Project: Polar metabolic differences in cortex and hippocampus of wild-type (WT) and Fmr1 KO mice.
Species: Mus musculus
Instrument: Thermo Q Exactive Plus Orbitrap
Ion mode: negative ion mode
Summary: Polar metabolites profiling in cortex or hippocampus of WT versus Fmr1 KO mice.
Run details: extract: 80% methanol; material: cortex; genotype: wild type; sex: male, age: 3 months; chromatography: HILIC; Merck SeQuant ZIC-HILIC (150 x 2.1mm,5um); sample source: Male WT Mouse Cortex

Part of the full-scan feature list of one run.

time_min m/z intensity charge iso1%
8.71 262.087 7.7e4 - -
8.71 335.095 6.8e4 - -
8.72 306.091 3.0e5 - -
8.72 453.073 1.0e5 1 13
8.73 91.021 1.8e5 - -
8.73 339.063 1.6e5 - -
8.73 143.045 1.4e5 - -
8.73 76.519 1.3e5 - -
8.74 254.078 2.4e5 - -
8.74 393.048 4.6e4 - -
8.74 293.030 4.0e4 - -
8.74 425.064 3.7e4 - -
8.76 121.028 3.7e5 - -
8.76 482.122 1.8e5 1 31
8.76 220.178 8.9e4 - -
8.76 301.967 8.7e4 - -
8.76 304.061 8.4e4 - -
8.76 260.089 7.1e4 - -
8.76 401.016 4.0e4 - -
8.78 321.037 2.6e5 - -
8.78 614.158 2.4e5 - -
8.78 184.960 1.7e5 - -
8.78 87.044 1.3e5 - -
8.78 481.100 8.3e4 - -
8.79 613.161 1.0e5 - -
8.79 228.098 9.0e4 - -
8.79 289.069 4.4e4 - -
8.79 533.139 4.1e4 - -
8.81 273.092 1.9e5 1 13
8.81 307.114 1.6e5 - -
8.81 151.012 1.5e5 - -
8.81 390.081 1.4e5 - -
8.81 358.058 1.4e5 - -
8.81 228.064 1.3e5 - -
8.81 330.064 1.2e5 - -
8.81 228.205 9.7e4 - -
8.81 664.191 1.0e5 - -
8.81 306.105 7.4e4 - -
8.81 615.159 7.1e4 1 34
8.81 397.130 5.1e4 - -
8.83 382.101 2.5e5 - -
8.83 122.984 2.0e5 - -
8.83 97.149 1.6e5 - -
8.83 357.063 7.6e4 - -
8.83 264.109 7.0e4 - -
8.83 306.042 5.2e4 - -
8.85 521.133 2.6e5 1 36
8.85 95.960 2.1e5 - -
8.85 328.059 1.8e5 - -
8.85 306.053 1.4e5 - -
8.85 367.052 1.0e5 - -
8.85 282.252 9.0e4 - -
8.85 389.097 8.3e4 - -
8.85 372.054 8.3e4 - -
8.85 309.084 7.6e4 - -
8.86 489.143 1.2e5 - -
8.86 397.114 9.4e4 - -
8.86 551.037 7.0e4 - -
8.86 306.129 5.6e4 - -
8.88 343.076 3.7e5 - -
8.88 70.028 2.9e5 - -
8.88 219.175 1.9e5 - -
8.88 429.105 7.9e4 - -
8.88 295.003 7.9e4 - -
8.88 283.192 7.0e4 - -
8.88 532.155 1.6e5 - -
8.88 286.061 8.5e4 - -
8.88 503.108 4.5e4 - -
8.90 315.081 3.5e5 1 8
8.90 130.039 1.4e5 - -
8.90 130.098 1.2e5 - -
8.90 294.052 1.2e5 - -
8.90 572.163 6.0e4 1 23
8.90 468.129 5.1e4 - -
8.92 113.043 2.3e5 - -
8.92 357.107 1.9e5 1 13
8.92 148.051 1.3e5 - -
8.92 228.064 1.1e5 - -
8.92 411.078 7.7e4 - -
8.92 331.046 6.4e4 - -
8.95 329.112 3.2e5 - -
8.95 296.021 1.4e5 - -
8.95 336.998 1.2e5 - -
8.95 245.033 8.8e4 - -
8.95 479.094 4.2e4 - -
8.95 387.046 4.1e4 - -
8.95 480.183 4.1e4 - -
8.97 196.022 3.3e5 - -
8.97 335.003 1.8e5 - -
8.97 609.085 1.4e5 - -
8.97 343.091 1.4e5 1 8
8.97 80.964 1.3e5 - -
8.97 315.069 8.6e4 - -
8.99 130.055 3.0e5 - -
8.99 174.001 2.6e5 - -
8.99 478.090 2.4e5 - -
8.99 72.008 1.9e5 - -
8.99 98.023 1.6e5 - -
8.99 169.061 1.6e5 - -
8.99 343.064 1.1e5 1 17
8.99 337.078 9.9e4 - -
8.99 100.039 8.5e4 - -
8.99 315.096 8.0e4 - -
8.99 448.994 7.5e4 - -
9.00 302.055 4.8e4 - -
9.02 662.149 2.7e5 1 24
9.02 183.040 2.5e5 - -
9.02 129.055 1.1e5 - -
9.02 404.060 1.1e5 - -
9.02 250.093 1.0e5 - -
9.02 354.073 7.5e4 - -
9.02 344.079 7.5e4 - -
9.02 386.063 7.4e4 - -
9.02 573.021 7.4e4 - -
9.02 536.096 1.2e5 - -
9.02 595.043 7.6e4 1 32
9.02 635.157 6.2e4 - -
9.02 413.081 6.2e4 - -
9.04 240.118 3.5e5 - -
9.04 130.045 2.8e5 - -
9.04 334.126 2.2e5 1 12
9.04 301.065 2.1e5 1 9
9.04 174.087 2.0e5 - -
9.04 301.053 1.4e5 - -
9.04 419.053 1.3e5 1 8
9.04 364.130 9.6e4 - -
9.04 558.065 9.2e4 - -
9.04 240.112 8.9e4 - -
9.04 229.998 7.1e4 - -
9.04 247.093 6.8e4 - -
9.04 229.028 6.4e4 - -
9.04 272.054 6.3e4 - -
9.04 504.078 1.4e5 - -
9.04 448.043 1.2e5 - -
9.06 634.153 2.4e5 - -
9.06 114.055 1.6e5 - -
9.06 142.050 1.4e5 - -
9.06 248.043 1.1e5 - -
9.06 300.041 9.9e4 - -
9.06 252.018 7.0e4 - -
9.06 399.119 5.2e4 - -
9.07 630.112 8.9e4 1 29
9.07 623.052 6.2e4 - -
9.07 612.115 4.6e4 - -
9.09 211.001 3.7e5 - -
9.09 329.060 2.1e5 - -
9.09 290.968 1.5e5 - -
9.09 580.123 1.2e5 1 30
9.09 498.077 1.1e5 - -
9.09 290.088 8.8e4 - -
9.09 362.998 5.0e4 - -
9.09 249.149 4.9e4 - -
9.09 254.034 4.5e4 - -
9.09 436.145 3.6e4 - -
9.09 401.026 1.4e5 - -
9.09 329.048 3.9e4 - -
9.11 131.081 3.3e5 - -
9.11 145.050 2.9e5 - -
9.11 131.034 2.6e5 - -
9.11 154.061 1.6e5 - -
9.11 853.052 1.6e5 - -
9.11 536.139 7.1e4 - -
9.11 243.099 6.1e4 - -
9.11 446.119 5.6e4 - -
9.11 348.060 5.2e4 - -
9.11 225.027 4.7e4 - -
9.12 429.030 1.6e5 - -
9.12 462.102 8.7e4 - -
9.12 326.961 3.7e4 - -
9.13 343.020 2.7e5 1 8
9.13 504.000 2.0e5 1 19
9.13 212.962 1.3e5 - -
9.13 621.141 8.3e4 - -
9.13 446.056 6.5e4 - -
9.13 408.011 5.1e4 - -
9.13 487.118 4.8e4 - -
9.13 282.038 4.6e4 - -
9.13 656.042 4.5e4 - -
9.13 294.006 4.1e4 - -
9.13 321.985 3.8e4 - -
9.13 257.176 3.7e4 - -
9.14 426.053 1.3e5 - -
9.14 581.028 6.2e4 1 48
9.16 132.034 3.0e5 - -
9.16 320.987 2.7e5 - -
9.16 133.026 2.2e5 - -
9.16 304.044 1.7e5 - -
9.16 448.005 7.6e4 - -
9.16 112.984 5.4e4 - -
9.16 598.036 5.1e4 - -
9.16 472.062 4.7e4 - -
9.16 137.060 4.5e4 - -
9.16 555.010 4.0e4 - -
9.16 447.991 1.6e5 - -
9.16 416.027 7.0e4 - -
9.16 614.978 4.6e4 - -
9.16 499.061 3.8e4 - -
9.18 224.023 3.2e5 - -
9.18 287.050 2.4e5 1 11
9.18 173.967 1.7e5 - -
